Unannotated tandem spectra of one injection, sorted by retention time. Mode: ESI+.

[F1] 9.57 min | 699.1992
m/z 158.9645=11 200.8774=3 226.9534=43 294.9391=6 562.5135=4 645.3672=11 657.3958=9 658.4117=6 697.1796=11 699.1952=100

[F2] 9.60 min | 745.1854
m/z 200.9551=10 226.9518=2 270.9765=2 299.0618=2 336.9130=3 356.0720=2 705.1595=2 743.1839=2 743.2446=2 745.1848=100

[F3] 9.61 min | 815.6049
m/z 158.9637=9 184.0787=6 200.9544=11 206.8912=5 216.9223=23 226.9508=15 270.9766=17 336.9281=9 352.8939=6 815.6066=100

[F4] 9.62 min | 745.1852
m/z 135.0036=6 158.9610=4 200.9538=13 216.9259=5 226.9466=9 270.9659=6 390.2057=4 743.1722=13 743.2526=8 745.1874=100

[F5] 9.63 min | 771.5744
m/z 158.9645=18 200.9509=11 226.9514=65 294.9330=8 362.9172=9 430.9178=9 768.1578=47 769.0991=9 769.1578=40 771.5758=100

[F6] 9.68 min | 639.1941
m/z 158.9650=6 176.0646=5 200.9487=7 226.9574=6 301.0037=5 301.1284=8 302.1444=6 311.2881=8 543.0756=4 639.1937=100

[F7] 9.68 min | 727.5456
m/z 158.9591=5 216.9216=5 226.9492=9 320.8519=5 685.4313=26 686.4290=11 687.4269=5 725.1448=5 725.1987=8 727.5452=100

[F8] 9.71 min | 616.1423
m/z 239.0890=7 240.0938=5 241.0926=8 301.0561=5 302.0549=5 357.0642=10 358.0612=7 359.0621=4 421.9905=5 616.1411=100

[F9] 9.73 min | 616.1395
m/z 167.0557=11 239.0942=10 240.0971=6 241.0934=7 301.0650=7 356.0670=7 357.0625=9 358.0740=7 359.0576=5 616.1397=100

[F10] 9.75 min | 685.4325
m/z 685.4320=100

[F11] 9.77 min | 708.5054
m/z 439.2005=35 495.2620=73 496.2474=29 497.2626=12 551.3298=100 552.3345=24 607.3904=88 608.3945=43 663.4574=33 664.4491=17

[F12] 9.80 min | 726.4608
m/z 685.4339=100 686.4370=45 687.4422=10 688.4470=1 703.4457=1 726.4619=2

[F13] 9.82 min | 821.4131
m/z 158.9544=3 226.9518=3 685.2654=4 685.4379=100 686.4401=43 687.4498=10 688.4528=2 726.4729=2 818.2473=3 819.2618=4

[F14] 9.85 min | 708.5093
m/z 200.9527=18 439.1859=23 495.2649=94 496.2696=26 551.3221=100 552.3315=23 607.3889=60 608.3904=25 641.5123=28 663.4492=34

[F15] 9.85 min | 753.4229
m/z 226.9467=8 495.2719=9 551.3347=10 607.3856=8 615.4830=16 616.5018=6 685.3118=13 685.4399=100 686.4359=47 687.4358=15

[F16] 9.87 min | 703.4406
m/z 158.9599=25 223.0654=5 226.9501=100 237.0810=7 362.9281=5 417.2521=5 700.2659=4 701.1929=8 701.2325=15 701.5269=7

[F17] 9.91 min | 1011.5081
m/z 158.9559=17 216.9222=20 226.9510=30 270.9837=9 349.0595=16 685.3582=21 685.4304=100 686.3087=9 686.4382=58 687.4202=15

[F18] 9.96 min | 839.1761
m/z 158.9626=4 226.9493=35 294.9296=4 299.0619=4 301.0595=4 355.0642=7 361.0302=4 362.9152=7 430.9218=5 839.1745=100

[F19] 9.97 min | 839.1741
m/z 158.9637=2 223.0649=3 226.9504=10 299.0621=3 355.0664=5 356.0719=3 357.0693=4 362.9176=2 430.9116=2 839.1739=100

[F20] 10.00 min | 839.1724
m/z 223.0639=2 225.0437=1 226.9491=3 299.0563=3 300.0572=2 301.0594=1 355.0696=3 356.0663=3 357.0632=3 839.1719=100

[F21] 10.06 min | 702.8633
m/z 158.9633=23 174.9501=3 200.9591=3 226.9500=100 227.9564=6 294.9408=4 298.0203=4 362.9129=10 430.9210=4 433.1779=3

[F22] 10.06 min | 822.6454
m/z 158.9598=9 216.9277=6 226.9476=11 294.9391=7 685.3597=7 685.4412=25 686.4392=11 819.2089=6 820.2245=5 822.6443=100

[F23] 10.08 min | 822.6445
m/z 158.9649=6 226.9472=14 486.3273=5 685.4421=20 686.4415=16 819.0829=6 819.1935=10 820.0701=6 820.1188=7 822.6353=100

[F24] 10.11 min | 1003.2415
m/z 158.9650=5 226.9531=11 299.0675=5 355.0702=9 356.0638=6 357.0654=7 360.0284=5 362.9249=7 371.1011=5 1003.2425=100

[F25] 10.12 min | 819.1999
m/z 158.9623=2 175.0337=4 226.9497=9 243.9309=3 685.3588=3 685.4318=10 686.4288=2 817.1166=6 817.1740=20 819.1949=100

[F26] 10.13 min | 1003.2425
m/z 158.9574=4 167.0544=3 226.9487=7 299.0522=6 355.0609=8 356.0663=5 357.0670=5 371.1001=4 373.0819=4 1003.2431=100

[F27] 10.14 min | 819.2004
m/z 158.9586=3 216.9241=4 218.9148=4 226.9512=7 270.9775=3 685.4245=5 686.4344=3 817.1370=4 817.1915=11 819.2045=100

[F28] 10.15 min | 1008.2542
m/z 158.9655=10 226.9502=41 294.9439=6 362.9265=5 430.9141=6 1004.1091=6 1004.2452=43 1005.2411=100 1006.1015=5 1006.2369=78

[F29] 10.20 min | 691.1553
m/z 216.9206=2 225.0400=1 226.9498=2 241.0902=2 361.0262=2 362.0177=1 431.0900=1 688.9610=1 689.1586=100 691.1547=53

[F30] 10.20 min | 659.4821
m/z 137.0068=4 218.9105=5 226.9529=6 344.9897=5 588.5425=5 591.3868=8 591.4926=100 592.4885=36 593.4926=15

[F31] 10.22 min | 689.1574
m/z 167.0557=3 225.0441=3 239.0941=4 356.0693=2 357.0648=3 359.0296=5 360.0261=4 361.0245=6 686.4346=3 689.1561=100

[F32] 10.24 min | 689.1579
m/z 167.0558=4 225.0391=5 239.0919=5 241.0921=4 359.0262=6 360.0253=5 361.0256=9 431.0892=4 686.4365=5 689.1555=100

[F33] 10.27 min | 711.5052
m/z 158.9641=7 285.0183=6 299.0524=15 327.2392=7 355.0527=6 356.0834=7 643.5203=100 644.5249=46 645.5126=13 709.1466=9

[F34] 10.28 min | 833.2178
m/z 146.9816=5 158.9618=4 169.0737=4 218.9229=5 225.0412=5 226.9436=17 355.0751=4 831.1951=12 831.2615=6 833.2070=100

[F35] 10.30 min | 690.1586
m/z 216.9237=5 226.9549=7 239.0945=6 240.0985=6 241.0928=9 361.0213=9 431.0881=5 686.4445=9 687.4410=6 690.1588=100

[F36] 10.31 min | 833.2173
m/z 158.9517=5 216.9332=9 226.9519=26 285.0114=5 299.0608=9 354.8993=5 430.9075=5 831.1569=10 831.2073=8 833.2280=100

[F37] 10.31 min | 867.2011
m/z 158.9608=8 216.9268=4 226.9529=31 227.9552=9 294.9332=5 299.0612=5 301.1263=4 388.9634=4 839.1730=6 867.2062=100

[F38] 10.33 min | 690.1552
m/z 167.0522=12 226.0429=9 226.9512=23 240.0939=8 241.0913=9 360.0317=10 361.0244=14 362.0233=9 686.4384=9 690.1575=100

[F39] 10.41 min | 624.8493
m/z 158.9656=15 200.9583=8 226.9494=29 301.1445=14 351.9482=8 477.9822=12 539.9831=16 540.0082=19 622.0323=100 623.0345=25

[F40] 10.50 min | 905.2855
m/z 158.9660=22 226.9505=100 245.0789=9 362.9227=33 430.9097=21 683.2113=12 836.6537=17 837.6119=10 837.6574=9 905.2856=24

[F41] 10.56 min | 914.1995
m/z 200.9530=5 226.9524=14 299.0658=7 300.0578=5 301.0642=6 336.9147=6 356.0764=6 357.0658=6 373.1007=6 914.1927=100

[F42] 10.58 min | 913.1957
m/z 226.9520=3 299.0581=4 300.0622=3 301.0607=2 355.0677=5 356.0694=4 357.0687=3 371.1013=2 430.0916=2 913.1954=100

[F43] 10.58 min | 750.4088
m/z 134.9881=11 226.9523=15 270.9563=9 270.9769=11 616.5139=9 616.5589=17 709.3762=100 710.3858=52 711.3798=56 712.3698=20

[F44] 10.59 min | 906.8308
m/z 223.0626=39 226.9505=61 285.0069=18 299.0624=64 355.0689=100 356.0683=37 359.0300=46 362.9225=26 371.0998=48 429.0764=22

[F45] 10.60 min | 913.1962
m/z 299.0617=3 300.0609=2 355.0673=5 356.0719=3 357.0649=2 358.0715=2 359.0294=3 371.0966=2 373.0874=2 913.1949=100

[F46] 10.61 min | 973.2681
m/z 158.9692=13 226.9512=100 294.9331=12 362.9229=40 363.9118=10 430.9178=50 498.8891=16 566.8759=9 836.6565=12 914.1922=9

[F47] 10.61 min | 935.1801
m/z 158.9668=12 226.9536=39 467.0982=61 468.0869=29 469.1041=25 490.9813=12 491.0606=100 492.0686=37 493.0577=23 868.6805=16

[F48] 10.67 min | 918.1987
m/z 226.9517=16 420.8856=4 913.1990=4 914.2020=45 914.8297=4 914.9214=5 915.1966=100 916.0279=6 916.1962=73 918.2085=29

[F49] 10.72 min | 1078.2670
m/z 226.9543=12 270.9763=6 299.0638=8 301.0693=6 355.0714=7 356.0652=11 357.0655=10 359.0256=5 362.9162=5 1078.2729=100

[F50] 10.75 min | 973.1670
m/z 226.9530=100 294.9405=9 362.9206=30 430.8500=16 430.9082=40 498.9099=10 500.9437=9 566.8733=8 836.6456=9 973.1649=37

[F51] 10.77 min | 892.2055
m/z 158.9623=29 200.9520=7 216.9275=10 226.9136=11 226.9522=100 294.9411=7 300.9997=6 420.8831=7 821.6584=10 892.2032=40

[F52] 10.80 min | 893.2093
m/z 158.9643=38 226.9518=100 227.9454=5 294.9421=6 359.0433=4 891.0575=5 891.1729=9 891.2078=14 891.2650=6 893.2199=85

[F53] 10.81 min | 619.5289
m/z 393.9962=31 413.9781=37 416.0031=26 475.9964=27 477.9624=27 477.9875=35 540.0023=100 558.0142=28 617.3940=22 619.5267=52

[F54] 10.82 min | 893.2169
m/z 158.9652=45 200.9548=3 226.9518=100 227.9539=3 228.9511=4 299.0714=3 301.1519=4 890.1769=4 891.2111=9 893.2239=83

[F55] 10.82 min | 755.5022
m/z 134.0354=6 158.9616=23 184.0725=7 226.9405=15 619.5298=100 620.5346=41 621.4782=6 621.5457=10 686.6017=8 711.3799=8

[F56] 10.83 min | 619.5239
m/z 213.0139=27 269.9440=28 331.9487=33 455.9931=49 475.9835=37 477.9844=93 540.0101=100 540.9713=26 558.0342=40 619.5283=45

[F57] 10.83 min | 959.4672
m/z 158.9647=44 162.0576=6 200.9382=5 226.9505=100 294.9371=15 362.9288=7 369.2154=5 619.5317=5 895.2410=5 957.2341=8

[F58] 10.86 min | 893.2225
m/z 158.9645=25 216.9225=6 226.9496=100 227.9580=6 270.9748=6 294.9383=8 362.9324=11 619.5307=7 891.2021=16 893.2132=88

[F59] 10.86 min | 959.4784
m/z 158.9647=34 204.0650=6 226.9513=100 294.9371=15 299.1717=7 362.9051=7 414.0296=6 574.4388=6 957.2215=6 957.2767=8

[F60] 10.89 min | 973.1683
m/z 158.9606=14 216.9172=11 226.9499=100 294.9351=19 362.8932=13 362.9352=34 430.9141=27 498.9041=9 836.6177=10 973.1696=23

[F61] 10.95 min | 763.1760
m/z 167.0542=6 225.0439=5 239.0945=6 299.0593=13 300.0623=8 301.0600=6 359.0295=5 360.0250=5 361.0261=7 763.1769=100

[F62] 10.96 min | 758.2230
m/z 167.0543=42 225.0423=29 239.0962=40 299.0595=100 300.0618=28 355.0688=31 359.0271=47 360.0269=15 415.0349=29 429.0856=16

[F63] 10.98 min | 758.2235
m/z 167.0553=48 225.0424=30 239.0936=39 299.0611=100 300.0602=24 355.0688=25 359.0263=50 360.0269=16 415.0350=23 429.0856=16

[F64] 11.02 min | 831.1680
m/z 158.9655=11 216.9243=11 226.9484=24 264.2607=10 362.9294=10 420.8921=13 763.1725=100 764.1788=55 765.1821=38 766.1767=24

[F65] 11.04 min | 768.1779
m/z 158.9646=5 226.9503=23 362.9246=4 764.1767=37 764.9815=3 765.1738=100 766.0023=3 766.0629=7 766.1763=72 768.1727=18

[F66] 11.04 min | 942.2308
m/z 226.9518=35 294.9319=6 301.0675=5 329.2442=7 352.8741=6 362.9123=7 430.9115=10 464.8998=6 879.7318=6 942.2303=100

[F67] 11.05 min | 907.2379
m/z 158.9621=12 226.9494=100 228.9555=6 294.9217=11 298.0218=6 362.9274=35 430.9104=29 701.0077=6 905.2017=8 907.2328=33

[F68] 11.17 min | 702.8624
m/z 158.0232=3 158.9228=3 158.9643=28 226.9490=100 227.9560=3 243.9477=3 294.9349=6 298.0243=3 362.9287=12 430.9149=3

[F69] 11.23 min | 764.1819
m/z 226.9517=9 239.0925=6 299.0556=7 300.0633=8 301.0533=6 355.0857=6 359.0393=6 361.0255=5 362.0103=5 764.1830=100

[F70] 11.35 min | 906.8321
m/z 158.9677=13 226.9478=100 294.9376=15 298.0071=8 362.9228=51 430.8410=6 430.9174=29 432.9338=6 498.9026=10 905.2274=6

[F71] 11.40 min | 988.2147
m/z 226.9508=2 299.0585=3 301.0576=3 355.0677=10 356.0682=5 357.0706=6 359.0285=3 371.0862=3 373.0911=3 988.2151=100

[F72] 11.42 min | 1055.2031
m/z 226.9492=16 467.1018=74 468.0990=25 469.0976=23 491.0612=35 541.1175=35 542.1185=35 565.0823=100 566.0766=37 567.0806=25

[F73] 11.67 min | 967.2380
m/z 158.9684=11 226.9193=7 226.9428=19 355.0726=6 373.0896=6 430.9154=6 526.2452=7 597.0264=7 965.2090=9 967.2444=100

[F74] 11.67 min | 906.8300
m/z 158.9643=15 226.9507=100 294.9352=16 295.9384=4 311.0004=4 362.9023=20 362.9249=21 430.8990=18 430.9162=21 566.8637=5

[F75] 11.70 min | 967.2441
m/z 134.9998=8 158.9645=7 226.9253=13 226.9572=13 336.9470=8 362.9251=9 430.9021=8 491.9308=7 965.1970=12 967.2399=100

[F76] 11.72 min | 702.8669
m/z 158.9644=40 226.8753=3 226.9001=9 226.9508=100 227.9564=7 228.9590=5 270.9774=4 292.9549=3 294.9385=11 362.9128=7

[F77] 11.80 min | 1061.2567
m/z 200.9533=7 226.0475=7 226.9437=7 239.0951=7 240.0938=7 301.0247=6 355.0605=8 1059.0483=8 1059.2538=100 1061.2603=85

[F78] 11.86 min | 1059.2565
m/z 225.0402=17 239.0924=32 240.0974=15 299.0561=32 300.0541=14 355.0573=30 356.0673=21 359.0289=21 415.0363=15 1059.2513=100

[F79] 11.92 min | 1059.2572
m/z 167.0556=11 226.9497=14 239.0938=39 299.0563=22 300.0539=16 355.0671=19 356.0771=21 357.0631=18 415.0440=12 1059.2539=100

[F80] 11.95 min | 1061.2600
m/z 226.9528=19 241.0858=9 299.0669=9 301.0601=6 355.0762=7 717.4882=5 1058.9705=7 1059.0610=9 1059.2521=100 1061.2639=94

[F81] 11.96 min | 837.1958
m/z 167.0537=5 226.9516=13 239.0936=9 299.0612=8 300.0604=6 301.0521=4 355.0660=10 356.0674=7 357.0680=8 837.1981=100

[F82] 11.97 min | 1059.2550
m/z 226.9200=8 226.9518=26 239.0919=21 295.0828=8 299.0633=9 356.0777=9 357.0578=10 359.0193=7 1057.4968=7 1059.2598=100

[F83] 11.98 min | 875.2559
m/z 167.0556=35 225.0449=15 239.0934=57 299.0595=60 300.0618=17 355.0668=100 356.0676=41 357.0630=31 359.0261=33 373.0753=20

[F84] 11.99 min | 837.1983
m/z 167.0554=3 226.9521=4 239.0941=5 299.0596=5 300.0615=3 355.0678=6 356.0705=6 357.0692=5 359.0284=3 837.1964=100

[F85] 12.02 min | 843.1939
m/z 158.9675=2 226.9464=9 294.9303=2 839.0659=9 839.1955=92 839.9493=3 840.0003=3 840.1953=100 841.1909=85 843.1842=14

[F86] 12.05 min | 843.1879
m/z 226.9516=9 362.9241=4 838.0339=2 839.1957=88 839.9333=4 840.0134=6 840.1949=100 840.9670=3 841.1895=74 843.1877=16

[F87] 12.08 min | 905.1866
m/z 158.9661=15 226.9527=100 294.9341=16 362.8690=6 362.9287=35 430.9085=16 837.1943=34 838.1970=31 839.2009=22 840.1975=8

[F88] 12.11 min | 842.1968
m/z 158.9660=6 226.9505=44 294.9353=7 362.9240=11 838.0735=7 838.1990=60 838.9703=3 839.1916=100 840.1971=90 842.1934=26

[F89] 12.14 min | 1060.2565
m/z 216.9214=4 226.9488=24 243.9405=6 294.9333=6 299.0565=5 356.0703=6 430.9069=7 447.8972=8 515.8964=6 1060.2555=100

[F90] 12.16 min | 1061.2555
m/z 158.9655=4 226.9521=19 243.9411=3 379.9237=3 420.8824=2 430.9149=3 447.9051=7 583.8791=4 1059.2555=90 1061.2549=100

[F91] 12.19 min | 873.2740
m/z 158.9593=29 200.9508=13 226.9521=100 243.9428=8 294.9291=12 362.9197=18 430.9113=18 498.9028=11 526.2626=10 807.4980=9

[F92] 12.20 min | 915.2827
m/z 101.0425=10 101.0711=100 158.9606=17 200.9547=14 216.9202=12 226.9538=50 243.9404=9 362.9163=13 544.2935=8 780.5003=8

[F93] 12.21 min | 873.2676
m/z 158.9652=21 226.9522=100 294.9370=5 362.9258=17 430.9134=19 566.8903=6 702.8537=6 806.4661=9 806.5103=9 807.4946=6

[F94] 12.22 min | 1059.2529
m/z 158.9617=6 226.9499=29 239.0999=4 336.9186=3 362.9155=7 379.9198=3 430.8826=5 430.9159=8 991.4695=3 1059.2587=100

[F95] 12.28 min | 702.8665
m/z 158.9626=20 200.9585=1 226.9527=100 227.9560=5 228.9580=2 294.8445=2 294.9425=4 362.8817=2 362.9296=11 430.9019=5

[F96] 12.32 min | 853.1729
m/z 146.9789=8 158.9669=20 184.0716=19 226.9504=42 306.9020=10 362.9203=9 378.8815=7 378.9140=12 430.8957=6 853.1760=100

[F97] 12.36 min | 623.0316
m/z 331.9528=14 393.9747=26 413.9770=21 415.9771=20 455.9742=19 475.9908=16 477.9910=40 540.0038=100 558.0175=35 623.0334=95

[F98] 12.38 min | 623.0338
m/z 331.9502=13 393.9712=24 413.9718=15 415.9702=18 455.9807=19 475.9936=24 477.9876=39 540.0080=100 558.0204=34 623.0364=98

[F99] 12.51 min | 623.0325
m/z 331.9544=14 393.9719=21 413.9792=16 415.9735=14 455.9877=25 475.9955=25 477.9879=42 540.0077=100 558.0168=34 623.0325=90

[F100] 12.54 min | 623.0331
m/z 331.9532=13 393.9711=21 413.9768=16 415.9757=12 455.9883=19 475.9927=20 477.9883=46 540.0076=100 558.0167=36 623.0309=95

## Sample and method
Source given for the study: animalia
MS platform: maXis
Preparation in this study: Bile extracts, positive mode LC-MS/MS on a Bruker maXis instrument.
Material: bile
Method: positive mode LC-MS/MS, maXis
Dataset: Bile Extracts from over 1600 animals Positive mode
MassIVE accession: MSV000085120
